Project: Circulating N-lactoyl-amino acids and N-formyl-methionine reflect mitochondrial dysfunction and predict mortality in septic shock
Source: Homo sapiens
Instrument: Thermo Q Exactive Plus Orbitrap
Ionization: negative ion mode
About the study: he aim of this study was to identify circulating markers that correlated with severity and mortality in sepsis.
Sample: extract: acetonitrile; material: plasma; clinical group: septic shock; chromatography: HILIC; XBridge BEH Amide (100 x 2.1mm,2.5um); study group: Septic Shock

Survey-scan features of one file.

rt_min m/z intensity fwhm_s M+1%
6.46 415.142 4.7e4 7 -
6.46 622.916 4.5e4 7 -
6.46 412.167 4.1e4 11 -
6.46 498.902 3.0e4 5 -
6.46 294.903 2.7e4 7 -
6.46 117.067 2.7e4 8 -
6.48 90.010 8.1e4 22 -
6.48 149.055 6.6e4 16 -
6.48 232.979 5.6e4 8 -
6.48 87.020 5.1e4 16 -
6.48 106.059 4.2e4 20 -
6.48 100.004 3.9e4 17 -
6.48 144.066 3.7e4 8 -
6.48 84.029 3.3e4 12 -
6.48 205.974 3.0e4 7 -
6.50 344.006 5.2e5 7 -
6.50 194.906 3.6e5 10 -
6.50 318.020 2.0e5 6 -
6.50 365.988 7.7e4 6 -
6.50 114.980 5.0e4 16 -
6.50 88.004 3.9e4 17 -
6.50 178.062 2.6e4 10 -
6.52 274.105 6.2e5 5 8
6.52 137.036 2.7e5 5 -
6.52 166.015 2.5e5 11 -
6.52 91.030 2.3e5 12 -
6.52 79.957 1.2e5 4 -
6.52 175.018 1.0e5 6 -
6.52 454.984 8.4e4 7 -
6.52 476.966 6.7e4 7 -
6.52 92.043 5.9e4 10 -
6.52 120.038 4.4e4 20 -
6.52 346.902 3.9e4 7 -
6.52 94.005 3.8e4 18 -
6.52 171.020 2.6e4 10 -
6.54 411.020 4.8e5 6 27
6.54 240.938 2.2e5 7 -
6.54 433.002 1.9e5 7 26
6.54 120.938 1.6e5 6 -
6.54 632.204 1.2e5 5 -
